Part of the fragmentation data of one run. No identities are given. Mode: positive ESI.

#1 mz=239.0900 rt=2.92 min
- s over 50%: 239.090
- w up to 10%: 85.099, 95.053, 99.047, 103.075, 105.075, 109.109, 123.123, 125.097, 135.081, 135.118, 141.091, 144.046, 151.078, 155.176, 157.089, 161.106, 163.116, 168.089, 169.046, 171.068, 172.096, 179.072, 181.086, 192.099, 195.081, 195.120, 197.122, 202.090, 205.157, 209.073, 215.075, 217.071, 220.110, 221.117, 229.089

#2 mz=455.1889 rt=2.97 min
- s over 50%: 239.090
- m 10 to 50%: 240.094, 267.155
- w up to 10%: 94.035, 111.049, 159.078, 173.082, 181.081, 193.170, 200.100, 225.104, 231.136, 239.133, 240.125, 242.142, 245.040, 249.118, 251.086, 252.130, 253.153, 255.160, 269.173, 273.193, 281.096, 282.161, 291.100, 297.124, 303.163, 309.141, 329.097, 339.159, 355.657, 372.115, 395.140, 395.195, 420.204

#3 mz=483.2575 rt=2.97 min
- s over 50%: 267.156
- m 10 to 50%: 239.089, 265.140, 268.156, 481.250, 483.251
- w up to 10%: 85.037, 95.083, 109.028, 127.045, 145.051, 161.060, 189.089, 199.060, 205.089, 207.055, 207.075, 229.128, 249.114, 251.123, 273.115, 279.060, 281.140, 285.118, 304.149, 307.124, 310.124, 321.132, 327.073, 340.676, 343.109, 356.100, 385.474, 396.675, 450.253, 473.721

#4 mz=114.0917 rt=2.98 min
- s over 50%: 114.092
- m 10 to 50%: 95.087

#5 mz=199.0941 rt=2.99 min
- s over 50%: 139.110, 199.092
- m 10 to 50%: 92.905, 129.038, 130.070, 135.085, 140.052, 155.066, 158.963, 163.070, 170.058, 173.089, 177.986, 179.069, 180.084, 187.052, 187.125, 197.052, 197.166
- w up to 10%: 95.048, 125.057

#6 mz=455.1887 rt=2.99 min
- s over 50%: 239.090
- m 10 to 50%: 240.093, 267.153, 453.247
- w up to 10%: 127.041, 141.072, 147.080, 155.132, 159.006, 177.057, 179.067, 181.049, 187.131, 197.055, 207.066, 209.116, 212.062, 233.084, 239.121, 241.138, 242.163, 247.079, 255.147, 264.219, 285.046, 285.094, 317.151, 320.103, 332.100, 357.170, 368.198, 393.202, 425.092, 453.187, 453.277, 455.189

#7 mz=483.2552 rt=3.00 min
- s over 50%: 267.156
- m 10 to 50%: 172.099, 181.051, 239.089, 265.101, 265.142, 266.145, 268.116
- w up to 10%: 83.052, 84.086, 117.057, 134.084, 165.064, 167.080, 188.087, 197.116, 207.099, 208.117, 239.130, 241.107, 249.113, 253.132, 267.191, 268.165, 269.143, 269.182, 282.142, 311.168, 320.833, 323.137, 327.163, 367.176, 411.250, 421.162, 429.237, 483.259

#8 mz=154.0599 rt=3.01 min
- s over 50%: 154.060
- w up to 10%: 81.071, 83.047, 83.085, 95.086, 97.973, 99.080, 107.089, 109.063, 109.086, 109.101, 110.104, 112.061, 113.965, 116.001, 120.085, 127.014, 127.036, 127.110, 129.047, 131.975, 134.040, 136.055, 136.118, 136.996, 137.098, 141.052, 143.005, 151.037, 151.112, 152.040

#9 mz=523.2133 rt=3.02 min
- s over 50%: 307.111
- m 10 to 50%: 219.099, 220.070, 237.115, 238.077, 239.087, 265.142, 267.155, 281.134, 305.135, 307.150
- w up to 10%: 117.059, 135.060, 169.047, 170.121, 181.056, 181.086, 186.077, 189.091, 205.091, 207.106, 220.108, 221.070, 240.090, 279.017, 283.153, 295.156, 308.113, 309.115, 309.165, 346.109, 402.724, 413.127, 447.152, 498.496, 521.276

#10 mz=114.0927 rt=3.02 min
- s over 50%: 114.091
- m 10 to 50%: 113.101, 113.962, 114.056

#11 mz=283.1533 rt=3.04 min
- s over 50%: 283.151
- m 10 to 50%: 83.088, 107.086, 110.071, 114.103, 123.045, 123.085, 125.092, 137.140, 139.078, 143.084, 147.087, 147.112, 151.117, 153.096, 155.102, 157.114, 165.094, 175.114, 185.029, 197.059, 198.047, 204.148, 205.120, 207.098, 209.194, 211.091, 224.181, 225.113, 228.157, 243.062, 246.127, 264.163, 265.053, 265.150, 266.156

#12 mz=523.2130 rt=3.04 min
- s over 50%: 307.113
- m 10 to 50%: 137.062, 169.048, 219.102, 220.069, 221.070, 238.078, 239.087, 267.160, 281.136, 307.152, 308.117
- w up to 10%: 89.061, 108.094, 119.091, 174.068, 181.048, 189.092, 227.170, 239.122, 241.100, 243.040, 263.125, 265.142, 266.138, 283.126, 283.148, 297.062, 305.134, 308.161, 321.136, 322.152, 378.152, 445.161, 521.288, 521.338

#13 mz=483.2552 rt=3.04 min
- s over 50%: 267.157
- m 10 to 50%: 181.050, 239.090, 265.140, 268.157
- w up to 10%: 110.071, 122.034, 151.046, 165.025, 169.051, 176.155, 194.088, 202.082, 215.095, 225.106, 227.083, 238.088, 239.132, 240.089, 241.121, 258.086, 268.127, 269.132, 271.098, 283.096, 286.068, 297.100, 307.105, 333.123, 342.075, 342.421, 353.187, 454.272, 476.711, 481.114, 481.237

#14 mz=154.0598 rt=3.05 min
- s over 50%: 154.060
- m 10 to 50%: 95.090, 109.098, 127.036
- w up to 10%: 82.006, 82.042, 101.017, 107.084, 108.092, 109.045, 109.061, 111.045, 112.074, 113.967, 119.089, 122.903, 125.061, 125.099, 128.971, 135.083, 136.055, 136.078, 137.092, 141.051, 148.056, 151.029, 151.049

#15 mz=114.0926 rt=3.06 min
- s over 50%: 114.092
- m 10 to 50%: 94.045, 95.085, 96.091

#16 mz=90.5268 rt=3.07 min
- s over 50%: 88.024
- m 10 to 50%: 79.020, 79.521, 86.020

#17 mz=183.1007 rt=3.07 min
- s over 50%: 183.099
- m 10 to 50%: 85.064, 97.065, 97.969, 107.047, 113.059, 123.080, 125.061, 125.101, 135.083, 137.096, 140.044, 140.992, 141.126, 141.959, 143.915, 150.014, 150.061, 151.072, 155.075, 159.053, 159.972, 160.078, 161.068, 162.038, 163.998, 165.091, 165.115, 165.135, 165.171, 166.128, 167.059, 168.050, 172.011, 172.093, 173.086

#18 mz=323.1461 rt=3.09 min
- s over 50%: 323.145
- m 10 to 50%: 99.043, 119.089, 121.040, 122.045, 125.061, 130.999, 139.077, 140.077, 151.086, 160.040, 165.124, 179.109, 180.143, 181.053, 191.142, 195.070, 197.091, 220.130, 243.127, 245.136, 260.093, 265.136, 269.141, 277.217, 282.174, 283.987, 285.100, 289.112, 289.173, 297.072, 304.190, 305.134, 306.173, 307.182, 311.077

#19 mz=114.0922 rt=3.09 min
- s over 50%: 114.093
- m 10 to 50%: 81.016

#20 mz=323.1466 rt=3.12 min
- s over 50%: 304.155, 323.147
- m 10 to 50%: 96.085, 106.146, 109.068, 114.099, 116.069, 149.098, 151.123, 154.032, 155.072, 165.060, 165.094, 174.079, 183.079, 196.101, 199.114, 201.009, 205.077, 206.132, 207.109, 212.068, 221.158, 222.037, 228.121, 235.097, 245.161, 250.145, 254.021, 265.170, 285.281, 289.200, 310.127, 314.709, 321.129, 321.172

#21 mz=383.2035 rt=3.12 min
- s over 50%: 383.200
- m 10 to 50%: 120.081, 121.067, 135.083, 159.121, 161.128, 167.072, 167.129, 177.125, 178.998, 179.069, 182.110, 185.116, 191.040, 193.076, 205.125, 209.076, 211.134, 213.076, 223.096, 225.110, 225.146, 229.158, 243.123, 253.090, 266.116, 304.048, 329.165, 332.256, 343.175, 349.234, 360.182, 365.201, 368.080, 381.187, 381.226

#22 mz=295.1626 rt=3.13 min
- s over 50%: 295.166
- m 10 to 50%: 95.086, 99.078, 109.061, 110.102, 121.040, 126.113, 131.055, 151.039, 155.089, 157.021, 159.066, 161.093, 180.154, 181.050, 183.101, 194.080, 195.000, 202.905, 213.097, 215.107, 218.100, 219.090, 239.089, 250.173, 251.045, 251.139, 256.094, 261.123, 273.059, 273.111, 275.079, 277.148, 278.152, 279.136, 293.136

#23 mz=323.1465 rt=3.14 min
- s over 50%: 181.049, 199.060, 323.148
- m 10 to 50%: 102.030, 110.975, 113.097, 125.096, 137.097, 139.112, 143.088, 151.079, 167.036, 171.099, 189.154, 193.139, 196.135, 202.070, 202.120, 209.122, 214.128, 219.181, 223.039, 223.110, 227.125, 232.071, 239.098, 265.139, 265.257, 278.045, 301.081, 301.105, 304.086, 305.186, 305.690, 321.172, 321.196

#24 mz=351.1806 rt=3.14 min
- s over 50%: 351.177
- m 10 to 50%: 103.039, 103.057, 113.063, 123.079, 129.052, 133.109, 135.080, 158.998, 167.072, 172.099, 189.130, 193.048, 193.127, 207.066, 207.135, 213.991, 222.131, 224.041, 229.077, 231.052, 235.122, 239.092, 243.189, 260.064, 264.022, 264.054, 265.118, 270.126, 272.140, 285.181, 300.102, 304.929, 310.099, 335.158, 349.158

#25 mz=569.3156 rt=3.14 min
- s over 50%: 307.155, 323.144, 569.321
- m 10 to 50%: 109.061, 167.116, 181.049, 186.088, 191.054, 199.066, 213.114, 224.988, 235.100, 237.083, 249.118, 267.153, 268.158, 281.066, 289.126, 296.127, 302.099, 307.109, 315.040, 324.147, 325.195, 330.667, 331.144, 340.162, 351.180, 354.152, 369.096, 372.245, 384.125, 473.729, 475.210, 476.906, 511.240

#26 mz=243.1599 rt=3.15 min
- s over 50%: 93.070, 99.045, 131.095, 141.093, 143.107, 171.101, 183.100, 243.162
- m 10 to 50%: 83.050, 97.054, 97.103, 101.057, 103.077, 107.088, 111.045, 125.063, 125.101, 131.001, 137.098, 139.077, 144.048, 150.104, 165.107, 165.132, 179.144, 180.156, 183.151, 185.105, 195.139, 198.142, 203.077, 207.139, 222.087, 227.133, 227.161, 228.091

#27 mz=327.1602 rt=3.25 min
- s over 50%: 151.075, 295.135, 327.163
- m 10 to 50%: 95.047, 97.098, 103.058, 114.052, 133.065, 137.061, 138.065, 144.091, 149.105, 153.092, 153.876, 171.029, 181.087, 189.094, 199.027, 200.156, 207.063, 211.067, 213.117, 235.079, 239.061, 243.114, 259.052, 281.103, 283.117, 291.151, 293.084, 293.172, 299.159, 301.133, 309.178, 311.121, 325.200

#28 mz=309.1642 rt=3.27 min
- s over 50%: 309.165
- m 10 to 50%: 97.103, 307.117, 307.152
- w up to 10%: 81.034, 87.080, 105.077, 125.098, 127.148, 139.052, 142.054, 151.070, 153.049, 155.107, 163.077, 165.076, 169.131, 187.116, 195.103, 199.114, 201.097, 202.107, 206.100, 212.062, 215.118, 239.081, 255.175, 263.089, 274.131, 284.694, 286.068, 288.109, 291.276, 292.145, 292.196, 293.154

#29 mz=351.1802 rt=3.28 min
- s over 50%: 351.181
- m 10 to 50%: 85.099, 102.089, 106.072, 107.071, 131.083, 135.071, 139.011, 147.085, 151.070, 157.106, 186.916, 189.986, 199.075, 201.164, 209.053, 211.168, 212.047, 219.143, 233.035, 233.081, 235.097, 256.088, 263.086, 265.115, 269.137, 273.184, 309.127, 331.087, 333.206, 333.309, 335.170, 344.661, 348.087, 349.162, 349.199

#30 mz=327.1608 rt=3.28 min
- s over 50%: 109.063, 285.276, 309.203, 325.159
- m 10 to 50%: 83.052, 95.057, 100.086, 101.061, 108.094, 109.101, 119.102, 125.063, 137.059, 137.101, 139.080, 147.119, 151.075, 159.063, 182.112, 184.073, 198.133, 205.132, 217.114, 225.075, 226.069, 244.057, 247.136, 255.141, 257.145, 261.184, 268.272, 281.103, 284.027, 293.212, 305.096, 327.161

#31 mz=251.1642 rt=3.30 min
- s over 50%: 105.073, 111.080, 123.075, 131.086, 133.098, 135.080, 147.119, 151.112, 157.104, 163.072, 167.046, 169.051, 169.118, 173.055, 173.100, 175.110, 187.068, 189.127, 205.088, 221.034, 222.072, 229.068, 231.088, 234.156, 235.122, 236.065, 241.088, 242.097
- m 10 to 50%: 111.040, 137.131, 191.142, 209.116, 215.139, 228.055, 232.141, 233.151

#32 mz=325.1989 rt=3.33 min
- s over 50%: 95.048, 261.139, 267.164, 268.277, 285.275, 289.180, 309.119, 323.146, 323.179
- m 10 to 50%: 109.066, 111.053, 119.087, 137.061, 161.096, 167.075, 167.105, 181.051, 193.989, 201.082, 205.100, 209.164, 221.122, 223.137, 230.080, 233.120, 237.034, 251.086, 251.152, 267.272, 285.043, 288.203, 291.195, 306.107, 306.199, 310.165, 317.990

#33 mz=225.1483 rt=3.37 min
- s over 50%: 98.985, 99.043, 109.063, 109.102, 161.094, 167.109, 207.138, 209.155, 215.096, 225.151
- m 10 to 50%: 83.085, 95.086, 97.068, 105.070, 119.098, 123.083, 125.061, 125.097, 131.088, 135.076, 137.095, 139.107, 143.074, 147.044, 149.097, 151.095, 155.109, 159.001, 163.080, 165.094, 165.133, 189.042, 189.136, 191.147, 202.073, 209.059

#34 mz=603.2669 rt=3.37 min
- s over 50%: 227.059, 415.162
- m 10 to 50%: 143.089, 181.048, 181.126, 186.126, 209.048, 210.054, 211.096, 228.058, 228.119, 245.072, 246.075, 258.093, 263.081, 267.164, 287.087, 306.130, 307.150, 309.174, 324.097, 327.177, 335.194, 341.171, 343.124, 347.155, 349.186, 363.186, 377.128, 387.182, 397.164, 413.167, 416.167, 417.134, 445.728, 456.138

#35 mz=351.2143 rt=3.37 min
- s over 50%: 351.213
- m 10 to 50%: 85.103, 123.022, 146.100, 149.076, 161.121, 166.105, 170.998, 171.072, 176.081, 185.064, 185.124, 189.015, 189.089, 218.129, 227.053, 233.073, 235.134, 241.128, 245.158, 249.083, 256.110, 258.076, 259.106, 277.151, 281.023, 286.283, 291.205, 293.179, 299.190, 310.082, 317.175, 317.225, 327.094, 333.295, 349.199

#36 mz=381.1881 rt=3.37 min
- s over 50%: 381.189
- m 10 to 50%: 107.092, 119.085, 125.099, 131.088, 138.099, 147.119, 166.059, 167.068, 170.061, 171.102, 173.110, 177.093, 177.117, 184.122, 199.100, 210.121, 229.164, 239.092, 241.100, 243.092, 248.144, 256.129, 261.084, 263.067, 265.163, 289.152, 323.041, 333.130, 363.185, 365.195, 373.220, 375.170, 378.728, 379.174, 379.213

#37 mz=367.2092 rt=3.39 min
- s over 50%: 367.208
- m 10 to 50%: 195.100, 309.162, 349.195, 351.207, 365.197
- w up to 10%: 98.981, 122.084, 123.079, 125.060, 126.066, 127.079, 135.082, 159.086, 165.089, 165.125, 171.084, 181.989, 190.134, 205.122, 207.103, 209.157, 220.086, 229.128, 236.141, 236.178, 273.091, 283.073, 297.137, 297.179, 305.203, 309.053, 321.107, 337.104, 346.121, 349.222

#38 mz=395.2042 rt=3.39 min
- s over 50%: 393.187, 395.204
- m 10 to 50%: 107.047, 137.026, 151.080, 167.073, 181.025, 185.086, 205.126, 210.115, 210.949, 211.098, 211.131, 212.143, 230.068, 241.107, 251.127, 263.112, 290.144, 292.233, 294.157, 300.212, 301.148, 301.188, 307.218, 311.122, 333.165, 335.184, 341.258, 349.208, 354.137, 360.216, 365.156, 370.161, 377.093, 393.219

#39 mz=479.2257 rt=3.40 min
- s over 50%: 107.050, 125.099, 151.078, 187.108, 239.094, 265.142, 281.152, 305.147, 317.181, 479.221
- m 10 to 50%: 133.066, 147.044, 147.075, 157.063, 161.060, 165.135, 177.090, 189.091, 213.099, 216.087, 229.086, 237.107, 241.165, 250.135, 251.166, 259.122, 267.151, 297.146, 299.164, 304.152, 307.153, 318.173, 387.174, 425.239, 475.292, 477.256

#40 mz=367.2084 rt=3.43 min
- s over 50%: 367.209
- m 10 to 50%: 251.124, 349.198, 365.191
- w up to 10%: 99.049, 109.078, 127.073, 139.044, 139.060, 141.058, 155.109, 166.089, 167.111, 193.090, 199.080, 207.098, 213.039, 219.140, 225.079, 233.160, 234.083, 236.141, 241.165, 245.118, 249.149, 274.071, 277.180, 279.152, 283.033, 305.173, 307.200, 324.658, 340.683, 345.684, 351.204, 365.147

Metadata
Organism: Homo sapiens
Acquired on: maXis
Preparation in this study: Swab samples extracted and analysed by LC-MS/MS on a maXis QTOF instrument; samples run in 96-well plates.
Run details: material: skin of right hand
Project: Amazon skin and environmental samples
